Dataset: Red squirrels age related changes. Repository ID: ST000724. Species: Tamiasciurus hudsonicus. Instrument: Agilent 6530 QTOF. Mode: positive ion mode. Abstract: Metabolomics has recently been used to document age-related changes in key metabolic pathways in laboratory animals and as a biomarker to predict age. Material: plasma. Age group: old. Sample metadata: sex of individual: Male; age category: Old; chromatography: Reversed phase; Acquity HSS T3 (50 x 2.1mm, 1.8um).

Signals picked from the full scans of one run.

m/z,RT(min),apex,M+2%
337.235,19.86,1.2e4,-
414.255,19.86,3.2e3,-
419.206,19.87,1.1e4,-
263.163,19.87,8.4e3,-
397.225,19.87,3.4e3,-
357.206,19.87,3.3e3,-
241.181,19.87,3.1e3,-
372.312,19.87,1.0e4,-
606.346,19.87,3.1e3,-
203.179,19.88,3.8e3,-
648.432,19.89,5.6e3,-
305.174,19.89,3.0e3,-
113.964,19.90,3.4e3,-
158.998,19.91,8.2e3,-
140.994,19.92,3.7e3,-
332.280,19.92,3.0e3,-
291.193,19.92,1.3e4,-
251.200,19.92,7.1e3,-
128.987,19.92,5.2e3,-
167.014,19.93,4.0e3,-
116.986,19.93,3.3e3,-
126.978,19.94,7.1e3,-
303.158,19.95,1.7e4,-
279.199,19.95,4.2e3,-
265.179,19.97,1.1e4,-
311.121,19.97,5.3e3,-
185.153,19.97,3.8e3,-
264.130,19.97,3.5e3,-
263.167,19.97,3.1e3,-
587.358,19.97,5.2e3,-
420.278,19.97,4.3e3,-
645.360,19.97,3.5e3,-
301.180,19.98,6.9e3,-
296.223,19.98,5.5e3,-
145.955,19.98,4.1e3,-
367.239,20.00,3.3e3,-
375.249,20.01,3.3e3,-
366.248,20.02,4.4e3,-
433.177,20.02,3.4e3,-
851.550,20.02,1.6e4,-
445.330,20.02,9.1e3,-
606.335,20.02,7.8e3,-
159.024,20.02,5.0e3,-
331.213,20.02,4.4e3,-
409.259,20.02,3.1e3,-
961.697,20.03,2.0e4,25
565.305,20.03,1.8e4,10
463.340,20.03,8.0e3,-
339.250,20.03,4.6e3,-
299.120,20.03,3.3e3,-
622.305,20.04,4.5e3,72
351.227,20.04,3.8e3,-
252.127,20.04,3.0e3,-
607.336,20.05,3.5e3,-
405.276,20.05,3.1e3,-
596.286,20.06,3.4e3,-
307.189,20.07,1.1e4,-
519.264,20.07,1.2e4,-
741.489,20.07,3.3e3,-
514.303,20.07,3.1e3,-
330.250,20.10,8.5e3,-
356.277,20.10,4.2e3,-
289.178,20.11,1.2e4,-
372.312,20.11,7.0e3,-
354.247,20.12,1.5e4,-
267.194,20.12,6.0e3,-
140.993,20.12,3.5e3,-
333.206,20.14,3.7e3,-
227.200,20.14,3.7e3,-
464.284,20.15,7.9e3,-
99.970,20.15,3.5e3,-
522.288,20.17,3.6e3,-
158.998,20.18,7.3e3,-
184.986,20.19,8.1e3,-
432.332,20.20,2.1e4,-
305.173,20.20,8.3e3,-
147.065,20.20,3.4e3,-
259.186,20.21,4.9e3,-
399.181,20.21,4.0e3,-
143.960,20.22,9.4e3,-
186.982,20.22,3.5e3,-
167.021,20.22,3.2e3,-
301.143,20.23,4.5e3,-
357.278,20.23,4.0e3,-
295.224,20.24,3.7e3,-
333.203,20.24,3.2e3,-
181.158,20.25,1.2e4,-
129.054,20.25,7.2e3,-
163.147,20.25,7.0e3,-
140.067,20.25,4.9e3,-
635.377,20.25,4.0e3,-
577.374,20.25,3.8e3,-
160.580,20.25,3.3e3,-
223.169,20.26,5.7e3,-
258.207,20.26,3.9e3,-
265.175,20.27,4.6e3,-
495.259,20.28,3.0e3,-
267.194,20.30,8.1e3,-
225.150,20.31,9.8e3,-
227.201,20.31,6.1e3,-
